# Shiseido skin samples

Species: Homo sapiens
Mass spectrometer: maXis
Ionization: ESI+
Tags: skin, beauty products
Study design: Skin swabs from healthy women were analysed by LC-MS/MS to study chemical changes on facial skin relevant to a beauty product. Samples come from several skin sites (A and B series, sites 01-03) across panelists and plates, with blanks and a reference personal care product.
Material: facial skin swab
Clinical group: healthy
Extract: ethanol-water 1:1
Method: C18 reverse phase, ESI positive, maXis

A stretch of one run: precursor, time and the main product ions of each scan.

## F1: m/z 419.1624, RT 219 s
++ (5–20 %): 89.056 206.103 233.904 236.081 273.092 339.119 356.124 371.144. +++ (> 20 %): 133.087 161.059 167.070 205.083 217.086 219.079 239.146 315.087 330.112 331.117 343.115 369.134 383.148 401.156.

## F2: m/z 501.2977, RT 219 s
+ (≤ 5 %): 144.078 147.103 162.108 174.071 190.992 216.138 233.077 264.744 272.143 336.124 339.859 362.345 441.105 451.478 461.845. ++ (5–20 %): 89.058 103.075 221.141 442.158. +++ (> 20 %): 177.112 215.128 441.151.

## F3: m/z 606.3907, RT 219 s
++ (5–20 %): 89.057 159.105 175.098 217.168 278.029 291.121 300.869 368.400 394.473 458.679 489.300 490.832 561.284 562.747 569.336 604.264. +++ (> 20 %): 133.083 177.110 350.857 486.651 589.378 590.392.

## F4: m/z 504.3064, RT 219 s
+ (≤ 5 %): 89.060 101.062 108.055 131.067 134.089 177.110 181.030 197.120 217.130 225.073 248.911 249.950 299.135 307.265 310.188 316.993 331.903 446.921. ++ (5–20 %): 133.088 442.165. +++ (> 20 %): 215.127 216.132.

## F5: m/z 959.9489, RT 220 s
+++ (> 20 %): 191.072 215.114 273.090 313.211 337.128 354.128 381.793 426.658 469.079 582.936 664.154 680.259 693.224 729.897 754.269 782.821 832.057 905.627 908.113 924.346 943.485 957.992.

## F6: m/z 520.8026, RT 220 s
+++ (> 20 %): 89.058 103.075 131.068 133.088 134.088 147.108 165.119 177.112 221.139 255.836 271.121 283.843 284.173 286.073 309.185 323.865 327.198 367.290 500.194 507.505 518.849 519.283.

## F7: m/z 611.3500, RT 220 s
+++ (> 20 %): 99.079 175.068 193.083 205.121 213.109 265.141 281.192 315.112 362.987 393.001 423.906 507.818 509.161 537.740 544.176 547.312 548.256 553.296 574.838 587.288 590.321 609.244.

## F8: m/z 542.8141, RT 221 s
+++ (> 20 %): 89.056 103.072 133.083 134.082 147.098 162.108 169.063 174.083 177.109 188.111 195.103 221.152 251.081 276.156 321.892 327.203 398.845 430.205 469.769 507.490 509.995 531.828.

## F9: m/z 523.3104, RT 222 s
+++ (> 20 %): 89.058 102.066 103.076 147.127 165.085 177.109 189.091 215.157 225.141 232.096 282.941 328.214 370.996 421.213 435.272 467.921 468.796 486.911 507.491 507.518 521.315 521.611.

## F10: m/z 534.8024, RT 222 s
+++ (> 20 %): 89.057 103.074 104.082 133.086 136.069 147.096 160.090 177.114 191.128 193.107 233.061 261.145 321.122 337.098 348.155 373.265 415.430 430.192 453.678 469.160 523.321 529.281.

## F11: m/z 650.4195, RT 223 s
+++ (> 20 %): 89.074 131.091 131.110 133.083 247.028 363.292 387.141 469.073 481.216 482.275 486.816 499.552 518.868 548.891 551.031 552.134 582.501 583.351 591.391 621.254 633.408 634.417.

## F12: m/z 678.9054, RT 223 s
+++ (> 20 %): 89.060 98.101 133.087 135.084 155.097 166.086 175.094 177.113 178.123 183.104 220.122 221.150 274.098 370.179 494.313 545.797 577.279 582.964 613.009 659.972 663.041 677.370.

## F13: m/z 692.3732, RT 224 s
++ (5–20 %): 141.093 161.119 243.144 353.212 363.127 371.219 435.822 459.278 511.907 523.861 573.343 681.397. +++ (> 20 %): 89.059 133.085 177.109 283.183 284.176 503.301 689.370 689.911 690.412 692.381.

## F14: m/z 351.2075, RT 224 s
++ (5–20 %): 93.068 107.083 167.070 202.104 215.102 282.059 283.087 301.893 312.890 321.092 331.190. +++ (> 20 %): 123.115 183.030 189.122 199.119 211.129 317.209 321.911 329.141 331.042 333.219 349.196.

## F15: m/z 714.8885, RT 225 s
++ (5–20 %): 107.070 161.115 178.118 221.137 265.170 285.183 327.201 331.170 415.254 419.228 503.302 563.797 661.402 661.935 681.222 712.424. +++ (> 20 %): 89.057 117.089 133.086 177.110 704.410 711.924.

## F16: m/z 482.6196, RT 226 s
+ (≤ 5 %): 173.131 212.134 270.923. ++ (5–20 %): 107.068 124.079 131.071 166.089 186.116 195.118 218.088 232.127 243.152 283.177 327.200 353.217 371.222 441.158 441.269. +++ (> 20 %): 89.058 133.085 177.113 221.138.

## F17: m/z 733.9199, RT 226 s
+++ (> 20 %): 129.099 133.085 177.111 210.121 219.134 239.142 265.164 267.160 320.182 344.114 427.825 460.270 463.267 498.205 574.502 585.457 655.356 691.919 722.920 731.458 731.721 731.951.

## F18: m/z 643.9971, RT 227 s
+++ (> 20 %): 182.092 189.048 241.911 349.199 357.379 393.214 405.435 408.322 425.143 428.450 532.874 557.079 566.773 578.264 586.168 598.698 599.217 599.530 609.580 610.403 613.330 642.349.

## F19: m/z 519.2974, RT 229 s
++ (5–20 %): 80.054 90.060 131.071 134.086 219.118 221.139 239.152 265.161 283.173 284.182 298.169 309.190 327.200 393.208 451.496 459.266 498.490 507.493. +++ (> 20 %): 89.058 133.085 177.111 188.104.

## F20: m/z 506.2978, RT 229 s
++ (5–20 %): 95.046 107.067 117.088 124.080 131.069 161.117 175.097 215.126 216.142 222.139 263.133 331.173 353.207 488.321 498.495 504.309. +++ (> 20 %): 89.059 133.085 155.096 177.111 221.136 283.177.

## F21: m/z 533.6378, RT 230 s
++ (5–20 %): 102.066 107.072 117.093 143.070 155.111 168.107 186.116 188.102 210.117 219.132 232.136 233.066 239.142 283.172 294.821 345.866 463.250 529.283. +++ (> 20 %): 89.060 133.085 177.111 221.137.

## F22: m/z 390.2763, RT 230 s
++ (5–20 %): 89.060 169.124 171.114 191.005 193.120 198.188 216.870 235.028 269.071 272.183 309.180 316.868 319.842 326.102 336.842 336.990 343.870 353.195. +++ (> 20 %): 177.121 271.187 295.085 370.881.

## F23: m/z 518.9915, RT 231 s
+++ (> 20 %): 89.057 108.056 113.086 125.079 133.087 177.112 205.938 215.128 217.137 221.134 229.140 230.155 263.056 283.175 380.894 382.087 395.487 447.824 498.495 499.009 499.535 507.470.

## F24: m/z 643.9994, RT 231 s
+++ (> 20 %): 89.076 125.101 134.096 147.100 283.888 315.034 328.068 330.007 332.880 348.183 381.201 405.003 415.136 416.150 454.846 475.028 495.342 504.596 507.790 592.988 623.021 642.025.

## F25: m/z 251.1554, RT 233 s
++ (5–20 %): 193.908. +++ (> 20 %): 113.133 167.000 194.981 198.932 200.960 234.958 243.926 248.078.

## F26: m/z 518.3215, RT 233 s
+++ (> 20 %): 215.129 229.144 248.148 255.085 287.692 341.131 361.175 394.482 395.488 407.795 415.496 438.938 451.500 498.493 500.174 507.500 511.293 512.533 515.825 516.451 516.525 518.328.

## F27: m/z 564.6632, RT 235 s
++ (5–20 %): 313.158 441.079. +++ (> 20 %): 87.042 89.062 120.072 133.084 146.100 155.101 165.106 166.093 177.112 195.063 199.125 239.151 283.179 319.158 417.459 459.269 459.863 528.551 534.535 552.010.

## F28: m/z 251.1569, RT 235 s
+++ (> 20 %): 223.081 227.967 233.151 234.953.

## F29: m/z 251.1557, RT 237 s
+ (≤ 5 %): 232.157. ++ (5–20 %): 104.062 134.047 187.026 212.082 230.934 234.160 235.050 243.014 247.997. +++ (> 20 %): 118.091 183.021 198.930 209.955 212.920 216.927 232.082 234.949.

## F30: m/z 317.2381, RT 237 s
++ (5–20 %): 163.151 215.100 219.144 269.066 271.105 300.927 301.100 315.150. +++ (> 20 %): 155.134 164.063 198.185 244.025 305.157 315.184 317.241.

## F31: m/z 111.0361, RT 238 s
++ (5–20 %): 99.869 99.972. +++ (> 20 %): 74.972 88.024 97.030 100.030.

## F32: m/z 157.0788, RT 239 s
+++ (> 20 %): 84.951 138.990.

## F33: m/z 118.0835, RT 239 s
+++ (> 20 %): 100.945 118.084.

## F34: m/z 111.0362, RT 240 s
+ (≤ 5 %): 108.990. ++ (5–20 %): 99.628 107.518. +++ (> 20 %): 90.524 98.511 99.530.

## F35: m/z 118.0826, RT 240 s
++ (5–20 %): 117.969 118.032 118.263. +++ (> 20 %): 118.086.

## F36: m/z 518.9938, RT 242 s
+++ (> 20 %): 89.059 124.080 133.088 134.998 177.111 181.078 199.124 221.134 229.921 242.132 250.812 283.167 291.186 386.081 413.126 483.853 498.496 505.246 507.533 516.499 517.310 518.993.

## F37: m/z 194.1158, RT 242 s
++ (5–20 %): 139.038 156.951 171.075 175.146 185.026. +++ (> 20 %): 140.892 149.008 158.971 161.057 174.973 176.965 176.982 177.975 179.071.

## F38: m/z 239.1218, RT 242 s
+ (≤ 5 %): 105.100. ++ (5–20 %): 98.974 173.930 197.028 205.038 212.969 219.095 233.067 237.144 239.125. +++ (> 20 %): 105.035 147.985 163.077 164.073 228.970.

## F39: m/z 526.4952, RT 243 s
+++ (> 20 %): 89.059 133.085 133.123 177.119 221.157 226.065 283.165 323.863 332.792 341.420 385.380 416.206 425.742 429.189 438.732 450.221 478.239 491.009 501.661 514.878 520.468 524.343.

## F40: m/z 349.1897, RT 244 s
++ (5–20 %): 267.296 286.711 331.937 345.407. +++ (> 20 %): 101.058 211.132 273.894 273.940 281.106 286.878 297.183 313.202 318.965 320.137 323.393 324.219 328.993 329.887 333.205 339.888 347.184.

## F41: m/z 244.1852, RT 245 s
+ (≤ 5 %): 164.894 228.834. ++ (5–20 %): 97.099 109.098 121.103 124.112 173.133 187.110 196.100 219.089 223.076 224.939 225.219 226.221 228.180 242.115. +++ (> 20 %): 163.148 180.172 226.179.

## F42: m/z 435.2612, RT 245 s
+++ (> 20 %): 89.056 133.085 165.060 203.026 205.087 227.143 233.070 234.118 237.078 248.991 279.127 285.178 325.189 327.813 359.695 398.834 412.912 417.258 417.717 419.178 426.853 433.255.

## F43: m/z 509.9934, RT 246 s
+++ (> 20 %): 89.058 133.086 145.082 177.112 223.150 233.068 239.151 249.035 286.146 301.156 321.927 353.254 353.907 404.993 413.215 449.225 460.531 498.998 502.806 507.298 507.503 508.002.

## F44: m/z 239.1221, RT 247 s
+ (≤ 5 %): 215.009. ++ (5–20 %): 91.053 105.031 106.038 117.090 123.044 135.099 137.133 163.115 203.022. +++ (> 20 %): 163.074.

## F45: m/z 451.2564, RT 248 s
+++ (> 20 %): 103.073 117.091 133.084 169.066 217.152 236.095 251.121 271.165 285.104 300.044 318.152 366.973 386.899 389.223 389.351 391.205 393.127 404.155 432.916 448.265 449.251 449.331.

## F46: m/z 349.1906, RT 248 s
+++ (> 20 %): 166.151 190.098 190.113 205.139 222.065 232.880 232.939 235.112 256.867 292.161 292.978 295.228 311.939 313.223 319.377 320.958 329.139 329.898 330.653 333.220 347.187 347.263.

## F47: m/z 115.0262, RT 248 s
+++ (> 20 %): 114.089 115.035 115.073.

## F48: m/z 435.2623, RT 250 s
+++ (> 20 %): 111.111 133.087 134.102 141.084 148.051 207.138 235.090 243.148 254.118 267.127 309.163 331.185 332.249 333.199 359.180 379.209 389.207 416.164 417.258 426.169 433.219 433.255.

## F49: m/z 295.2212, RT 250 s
++ (5–20 %): 173.130 203.069 217.194 222.159 231.003 231.208 237.147 293.211. +++ (> 20 %): 106.952 107.086 118.083 125.090 131.000 140.042 163.113 170.126 171.104 179.146 189.040 257.072 277.217 285.117.

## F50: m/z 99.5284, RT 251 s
+++ (> 20 %): 88.021 97.029.

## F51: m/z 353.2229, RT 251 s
+++ (> 20 %): 83.088 149.079 160.108 167.065 194.904 215.059 223.054 254.889 262.112 273.218 290.167 290.867 294.179 299.125 309.202 317.166 332.162 333.205 334.152 334.270 351.229 351.251.

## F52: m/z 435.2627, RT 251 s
++ (5–20 %): 89.058 107.082 109.100 133.083 155.073 198.237 240.105 251.127 323.386 343.901 347.186 354.833 392.202 406.739 417.256 418.505 419.245 433.211 433.274 433.302 433.354. +++ (> 20 %): 435.268.

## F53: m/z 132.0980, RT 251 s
++ (5–20 %): 86.095. +++ (> 20 %): 113.963 132.100.

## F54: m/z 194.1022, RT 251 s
++ (5–20 %): 93.067 127.936 135.048 140.959 151.990 167.025. +++ (> 20 %): 113.063 122.035 174.971 176.980 177.088 185.099.

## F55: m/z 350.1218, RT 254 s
++ (5–20 %): 263.208 328.985. +++ (> 20 %): 224.901 238.149 246.866 250.006 250.858 250.985 253.015 274.089 276.203 289.219 309.007 330.219 330.967 332.116 333.205 335.394 339.141 348.186 348.255.

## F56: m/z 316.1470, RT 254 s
+ (≤ 5 %): 79.897. ++ (5–20 %): 162.056 164.012 206.884 233.070 253.128 253.862 278.949 287.301 296.260 297.158 298.674 314.245. +++ (> 20 %): 162.019.

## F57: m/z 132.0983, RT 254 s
+++ (> 20 %): 86.094 113.964 132.100.

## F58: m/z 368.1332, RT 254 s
++ (5–20 %): 102.088 139.074 157.098 208.073 252.120 255.883 277.891 310.174 314.114 332.118 332.199 332.871 335.905 338.871 339.014 347.150 352.130 354.926 355.239 366.192. +++ (> 20 %): 350.130 351.133.

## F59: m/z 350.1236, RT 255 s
++ (5–20 %): 291.103. +++ (> 20 %): 123.114 138.937 212.199 213.019 231.096 275.020 316.231 330.853 332.125 333.118 348.136.

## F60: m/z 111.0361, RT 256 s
++ (5–20 %): 74.977 79.016 88.085 97.014. +++ (> 20 %): 88.021 97.027 99.011 100.029 109.035.

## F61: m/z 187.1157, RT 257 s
+++ (> 20 %): 168.965 183.013.

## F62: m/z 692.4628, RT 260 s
+++ (> 20 %): 123.079 177.111 177.145 183.136 276.978 281.095 301.072 365.230 392.091 412.785 419.214 486.243 512.339 515.946 533.534 562.611 593.708 596.131 602.379 603.521 680.186 686.574.

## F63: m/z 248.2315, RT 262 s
+ (≤ 5 %): 173.167. ++ (5–20 %): 91.051 99.041 156.174 171.014 179.107 194.905 229.993 239.938. +++ (> 20 %): 248.234.
